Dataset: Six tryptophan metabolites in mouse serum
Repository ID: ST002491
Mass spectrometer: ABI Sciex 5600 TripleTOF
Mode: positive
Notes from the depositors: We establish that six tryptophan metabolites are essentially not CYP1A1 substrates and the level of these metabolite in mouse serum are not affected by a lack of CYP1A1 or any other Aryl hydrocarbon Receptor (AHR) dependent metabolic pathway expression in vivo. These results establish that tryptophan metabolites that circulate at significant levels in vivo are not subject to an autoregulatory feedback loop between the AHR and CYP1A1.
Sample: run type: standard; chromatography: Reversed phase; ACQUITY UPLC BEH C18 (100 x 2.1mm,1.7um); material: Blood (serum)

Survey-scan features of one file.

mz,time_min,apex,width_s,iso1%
789.0422,16.53,1.6e3,54,-
753.5616,16.53,1.5e3,44,-
434.7651,16.53,1.4e3,54,86
796.5739,16.53,1.2e3,52,-
825.5455,16.53,9.8e2,26,-
786.0901,16.58,1.4e3,34,-
803.5556,16.58,1.4e3,54,-
821.0852,16.58,1.2e3,39,92
435.7696,16.58,1.1e3,36,-
423.7597,16.58,9.6e2,26,-
840.5844,16.58,8.7e2,13,-
839.0651,16.62,1.2e3,8,85
731.5775,16.62,8.6e2,26,-
822.6328,16.66,3.5e3,47,52
773.6285,16.66,2.8e3,31,-
815.5573,16.66,1.9e3,18,81
759.6116,16.66,1.9e3,21,-
833.6384,16.66,1.8e3,10,-
827.5684,16.66,1.7e3,28,-
337.1648,16.66,1.6e3,18,-
803.6232,16.66,9.3e2,13,-
761.5856,16.71,6.0e5,49,-
810.0828,16.71,2.4e3,13,-
788.5426,16.71,1.9e3,44,65
797.0852,16.71,1.5e3,18,-
407.7534,16.71,1.3e3,23,-
760.6779,16.71,1.3e3,16,-
718.5721,16.71,8.9e2,18,-
409.7546,16.71,8.5e2,41,-
821.6173,16.75,2.7e3,26,-
406.3368,16.75,1.4e3,192,-
487.3589,16.79,2.9e3,26,42
341.1771,16.79,1.8e3,119,-
340.1838,16.79,1.2e3,54,-
811.6629,16.84,1.7e4,153,-
399.3078,16.84,4.5e3,21,26
799.6649,16.84,3.7e3,228,-
795.5735,16.84,2.4e3,49,-
794.5987,16.84,2.0e3,54,-
482.4032,16.84,1.6e3,21,-
799.5988,16.84,1.5e3,104,-
805.5762,16.84,1.3e3,34,-
862.5043,16.84,1.1e3,34,-
808.0200,16.84,1.1e3,28,-
619.4389,16.84,8.7e2,18,-
760.5828,16.88,4.3e5,210,-
896.0465,16.88,1.8e3,28,-
758.1766,16.88,1.7e3,16,-
851.5567,16.88,1.6e3,34,-
422.3830,16.88,1.6e3,23,-
784.1133,16.88,1.5e3,49,-
797.0766,16.88,1.5e3,21,-
798.6316,16.88,1.4e3,16,-
341.3039,16.88,1.4e3,21,-
772.0687,16.88,1.3e3,36,-
815.5450,16.88,1.3e3,16,-
814.6823,16.88,1.2e3,16,-
744.5922,16.88,1.2e3,26,-
359.3136,16.88,1.2e3,18,-
801.6697,16.88,1.0e3,31,-
810.0476,16.88,1.0e3,26,-
793.0700,16.88,9.7e2,31,-
124.0861,16.88,8.6e2,26,-
782.5643,16.92,3.0e4,199,-
478.3278,16.92,6.0e3,179,-
603.5334,16.92,2.5e3,18,-
661.3087,16.92,2.1e3,34,-
604.5332,16.92,1.7e3,18,-
813.5528,16.92,1.6e3,26,-
408.7547,16.92,1.4e3,26,-
355.2806,16.92,1.4e3,23,-
577.5173,16.92,9.9e2,44,-
798.5383,16.92,9.7e2,52,-
443.3336,16.97,6.4e3,21,34
842.4027,16.97,3.2e3,114,-
397.3314,16.97,2.5e3,186,-
438.3783,16.97,2.1e3,23,43
861.6157,16.97,1.3e3,36,-
504.3432,16.97,9.8e2,23,-
780.0591,16.97,9.6e2,36,-
421.3505,16.97,9.0e2,21,-
353.1548,16.97,8.7e2,36,-
888.5242,16.97,8.7e2,23,-
434.2960,16.97,8.6e2,80,-
758.1597,17.01,2.9e3,41,31
400.2703,17.01,1.6e3,73,33
730.5713,17.01,1.5e3,23,-
708.5074,17.01,1.3e3,16,-
805.5691,17.01,1.3e3,26,-
821.5938,17.01,1.2e3,16,-
466.4097,17.01,1.2e3,21,-
825.5450,17.01,1.0e3,34,-
256.2630,17.05,2.7e3,13,-
759.6347,17.05,1.7e3,26,-
787.5332,17.05,1.6e3,16,-
806.5688,17.05,1.6e3,8,-
760.6651,17.05,1.5e3,23,-
391.2844,17.05,1.1e3,28,-
748.5787,17.05,1.0e3,21,-
406.8393,17.05,1.0e3,70,-
